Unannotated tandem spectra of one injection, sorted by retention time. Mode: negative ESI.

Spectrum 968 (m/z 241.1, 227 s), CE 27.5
198.0	100
199.0	11
241.1	4

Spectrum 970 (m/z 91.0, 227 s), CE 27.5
59.0	6
71.0	6
89.0	4
91.0	100

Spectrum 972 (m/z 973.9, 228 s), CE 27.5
714.5	22
715.3	12
728.3	10
729.4	6
741.1	6
743.1	20
744.2	5
750.1	100
750.9	10
769.5	7
777.6	13
778.5	54
779.1	61
779.9	7
827.1	15
827.8	4
836.4	13
837.4	4
873.6	12
874.5	12
896.3	6
909.1	3
942.7	5
951.8	5
955.6	15
956.4	5
958.8	3
964.6	5

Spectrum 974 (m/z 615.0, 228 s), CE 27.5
423.4	7
487.4	3
570.4	5
571.1	3
577.2	8
581.6	100
598.8	6
599.5	41
601.5	4
603.9	11

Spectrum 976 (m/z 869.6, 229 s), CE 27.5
522.3	3
528.4	2
618.4	4
659.5	4
694.4	4
738.4	100
739.5	39

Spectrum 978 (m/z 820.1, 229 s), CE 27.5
472.2	3
472.9	2
487.4	20
496.7	4
702.1	21
703.0	2
724.0	11
725.1	3
733.9	2
761.0	4
765.7	9
769.7	13
770.4	5
775.8	100
781.8	3
786.5	2
793.4	8
797.8	4
798.7	3
800.1	6
801.8	13
802.6	9
803.9	3
804.6	2
808.0	36

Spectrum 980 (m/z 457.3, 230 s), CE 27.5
299.2	2
311.1	7
313.1	21
314.2	3
343.1	24
344.1	4
345.2	100
346.2	22
362.1	3
375.2	61
376.3	16
377.2	92
378.3	21

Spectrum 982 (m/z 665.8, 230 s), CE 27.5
472.2	2
487.4	4
627.6	6
628.4	3
632.5	100
649.0	3
652.1	9
653.5	3

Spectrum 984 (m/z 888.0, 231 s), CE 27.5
472.2	6
472.8	4
487.4	24
496.4	6
702.8	3
714.9	4
715.6	4
790.3	3
794.7	4
796.0	4
800.8	21
825.8	46
826.6	9
827.6	3
833.4	12
837.4	15
838.0	6
843.3	100
844.0	59
850.3	3
860.9	4
865.9	15
869.8	56
870.6	12
871.7	13
872.5	4
875.7	56
876.9	4

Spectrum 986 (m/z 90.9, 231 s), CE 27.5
59.0	6
70.9	7
89.1	3
90.9	100

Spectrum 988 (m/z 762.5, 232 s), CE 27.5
727.5	2
731.7	4
735.0	5
736.4	8
738.7	3
739.6	46
740.3	6
742.8	30
744.1	46
746.2	16
747.1	100
750.5	18
751.3	28
752.1	2

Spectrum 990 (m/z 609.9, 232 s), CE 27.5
316.6	3
317.3	3
423.2	5
423.9	3
550.7	4
556.0	5
560.7	9
563.5	2
582.4	5
584.9	3
586.4	4
587.7	11
588.6	18
590.0	21
591.2	39
591.9	17
593.7	53
594.4	75
595.1	20
596.1	9
596.8	100
597.6	89
598.8	12
600.2	69

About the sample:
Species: Rattus norvegicus
Instrument: Thermo Q Exactive Orbitrap
Sample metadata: method: negative mode, reversed phase C18-PFP; material: brain tissue; chromatography: Reversed phase; ACE Excel 2 C18-PFP (100 x 2.1mm, 2um)
Study: Cocaine administration and withdrawal
